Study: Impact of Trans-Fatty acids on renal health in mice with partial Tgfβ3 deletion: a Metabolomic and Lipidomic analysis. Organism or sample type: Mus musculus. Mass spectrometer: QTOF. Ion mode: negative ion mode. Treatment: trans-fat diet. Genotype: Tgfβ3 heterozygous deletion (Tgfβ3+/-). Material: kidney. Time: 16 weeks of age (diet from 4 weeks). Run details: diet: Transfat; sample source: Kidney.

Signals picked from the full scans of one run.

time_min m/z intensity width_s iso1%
14.34 499.969 9.2e2 83 -
14.36 672.497 1.3e3 18 -
14.36 164.895 9.5e2 15 -
14.38 243.890 1.3e3 130 -
14.38 786.562 9.7e2 44 -
14.39 256.934 9.5e2 37 -
14.39 74.991 9.0e2 11 -
14.39 145.898 8.8e2 17 -
14.41 834.626 1.2e3 11 -
14.41 811.555 1.2e3 43 -
14.41 885.450 9.3e2 14 -
14.41 946.495 9.1e2 15 -
14.41 945.564 8.4e2 19 -
14.43 911.528 8.8e2 24 -
14.44 968.485 2.3e3 24 65
14.44 894.480 1.9e3 19 84
14.44 978.441 1.6e3 17 -
14.44 962.467 1.6e3 16 58
14.46 876.499 1.7e3 17 42
14.46 977.435 1.3e3 15 -
14.46 944.561 1.2e3 36 -
14.46 150.009 9.2e2 52 -
14.46 1046.428 8.6e2 16 -
14.48 864.449 1.5e3 19 49
14.48 992.482 1.4e3 37 -
14.48 303.233 1.1e3 18 -
14.48 1036.471 1.1e3 25 -
14.48 1012.544 1.1e3 13 -
14.48 912.525 9.9e2 33 -
14.48 970.497 9.3e2 22 -
14.48 951.458 8.4e2 8 -
14.49 1030.456 1.1e3 16 -
14.51 163.923 1.9e3 116 -
14.51 845.547 1.7e3 25 -
14.51 862.500 1.5e3 28 55
14.51 777.601 1.4e3 18 -
14.51 862.586 1.2e3 33 -
14.51 837.562 9.9e2 19 -
14.51 892.540 9.2e2 30 -
14.51 1114.415 8.5e2 4 -
14.53 244.973 9.4e2 35 -
14.54 1037.476 1.1e3 36 -
14.54 814.106 9.1e2 218 -
14.56 1044.491 1.1e3 35 66
14.56 1060.466 8.6e2 40 -
14.56 429.047 8.4e2 8 -
14.56 941.517 8.3e2 18 -
14.58 768.538 3.0e3 36 -
14.58 982.519 2.6e3 62 59
14.58 909.522 1.3e3 21 59
14.58 850.491 1.2e3 36 -
14.58 989.548 8.7e2 24 -
14.59 955.508 2.6e3 29 -
14.59 1105.462 1.0e3 30 -
14.59 596.010 9.2e2 25 -
14.59 898.563 9.2e2 24 -
14.63 777.538 1.3e3 15 -
14.63 898.505 1.1e3 21 -
14.63 864.504 1.0e3 31 -
14.63 176.950 9.1e2 24 -
14.64 830.525 2.1e3 27 54
14.64 962.137 1.6e3 113 79
14.64 1014.042 1.1e3 12 117
14.64 849.557 9.1e2 20 -
14.64 984.531 8.8e2 26 -
14.66 991.037 2.5e3 11 129
14.66 988.546 1.3e3 48 -
14.68 956.513 1.7e3 64 44
14.68 948.158 1.3e3 112 -
14.69 966.101 2.2e3 23 -
14.69 944.463 9.3e2 15 -
14.69 121.029 9.2e2 10 -
14.71 858.532 1.4e3 5 -
14.71 782.568 1.3e3 27 -
14.71 960.431 1.3e3 14 -
14.71 876.475 1.2e3 20 -
14.71 959.426 1.1e3 11 -
14.71 728.523 9.8e2 15 -
14.71 893.446 9.3e2 18 -
14.73 763.568 2.1e3 36 -
14.73 964.133 1.1e3 119 -
14.74 950.476 1.7e3 17 58
14.76 897.565 2.5e3 28 -
14.76 891.437 2.0e3 15 -
14.76 831.583 1.7e3 32 -
14.76 928.491 9.1e2 32 -
14.78 892.441 2.1e3 14 -
14.78 921.564 2.1e3 41 -
14.78 964.546 1.5e3 38 69
14.78 804.478 1.3e3 36 -
14.78 796.536 1.0e3 44 -
14.78 877.472 9.1e2 17 -
14.79 209.928 1.2e3 240 -
14.79 865.578 1.1e3 22 -
14.79 893.549 1.1e3 27 -
14.81 160.842 8.7e2 19 -
14.81 797.533 8.6e2 41 -
14.83 1005.524 8.5e2 32 -
14.84 1004.045 1.4e3 12 115
14.84 758.499 1.2e3 68 -
14.86 884.496 1.1e3 22 -
14.86 920.464 1.0e3 12 -
14.86 818.542 9.6e2 30 -
14.86 295.992 8.9e2 69 -
14.88 864.571 1.9e3 31 -
14.88 820.509 1.1e3 7 -
14.88 935.431 1.1e3 12 -
14.89 867.437 2.7e3 13 -
14.89 853.473 1.0e3 11 -
14.89 994.478 1.0e3 36 -
14.89 303.233 9.7e2 13 -
14.89 176.952 8.6e2 12 -
14.91 784.508 2.9e3 36 -
14.91 868.441 2.4e3 12 37
14.91 926.489 1.8e3 36 64
14.91 949.159 9.4e2 120 -
14.91 817.517 9.0e2 12 -
14.93 936.432 1.3e3 10 -
14.93 381.232 9.8e2 33 -
14.93 820.500 8.7e2 7 -
14.94 816.573 2.4e3 20 43
14.94 852.480 1.4e3 16 -
14.94 841.579 1.2e3 22 -
14.96 977.532 2.6e3 23 68
14.96 792.545 1.7e3 10 49
14.96 1050.504 1.5e3 57 -
14.98 225.007 1.2e3 28 -
14.98 122.931 9.9e2 21 -
14.98 1012.541 8.8e2 10 -
14.99 785.512 1.2e3 23 -
14.99 1045.517 1.1e3 22 65
14.99 1035.529 9.6e2 9 -
15.01 1051.501 9.1e2 28 -
15.03 1013.528 2.4e3 36 62
15.03 950.557 8.8e2 34 -
15.04 973.558 3.0e3 36 -
15.04 966.537 1.9e3 35 72
15.04 700.523 1.8e3 26 -
15.04 981.521 1.5e3 39 -
15.04 985.516 9.6e2 8 -
15.04 786.559 9.3e2 38 -
15.06 922.524 8.8e2 7 -
15.08 940.549 3.0e3 35 -
15.08 1024.511 9.8e2 26 -
15.09 923.630 1.9e3 11 -
15.09 110.982 1.6e3 127 -
15.09 888.937 8.8e2 20 -
15.11 1040.539 2.1e3 38 68
15.11 874.567 1.6e3 39 -
15.11 856.550 1.1e3 10 -
15.13 984.512 1.3e3 14 -
15.13 150.010 1.0e3 86 -
15.13 248.967 8.9e2 9 -
15.13 930.536 8.6e2 16 -
15.14 1089.508 1.4e3 27 65
15.14 795.544 1.3e3 51 -
15.14 974.559 1.1e3 46 -
15.14 924.634 9.6e2 11 -
15.14 1054.474 8.8e2 14 -
15.14 1083.494 8.5e2 16 -
15.16 985.472 2.3e3 23 60
15.16 984.468 1.8e3 7 -
15.16 1088.923 1.5e3 217 -
15.16 950.503 8.5e2 38 -
15.18 929.536 1.4e3 23 -
15.18 1030.475 1.3e3 26 69
15.18 218.984 9.2e2 63 -
15.18 934.530 8.9e2 28 -
15.19 777.563 2.3e3 36 -
15.19 1052.460 1.4e3 23 100
15.19 376.928 9.1e2 82 -
15.19 919.462 9.0e2 16 -
15.19 806.986 8.5e2 156 -
15.21 1120.446 1.3e3 25 85
15.21 1008.535 1.3e3 88 -
15.21 987.479 1.1e3 15 -
15.21 161.894 8.3e2 27 -
15.23 1015.514 1.5e3 31 101
15.23 882.610 1.3e3 27 -
15.23 1108.525 9.8e2 37 -
15.23 68.996 9.1e2 38 -
15.24 918.456 1.7e3 18 -
15.24 1023.518 1.2e3 32 -
15.24 1140.761 1.2e3 14 67
15.24 903.488 9.0e2 15 -
15.24 709.471 8.3e2 9 -
15.26 610.542 2.4e3 12 36
15.26 801.612 2.3e3 26 -
15.26 917.451 1.6e3 18 -
15.26 902.490 8.8e2 18 -
15.26 1095.492 8.4e2 31 -
15.28 240.061 2.5e3 260 -
15.28 976.496 1.6e3 17 -
15.28 731.956 8.5e2 17 -
15.29 941.551 1.7e3 35 -
15.29 835.561 1.2e3 20 -
15.29 331.983 9.3e2 47 -
15.31 1004.044 1.7e3 14 124
15.31 842.523 1.6e3 20 -
15.31 984.468 1.4e3 6 -
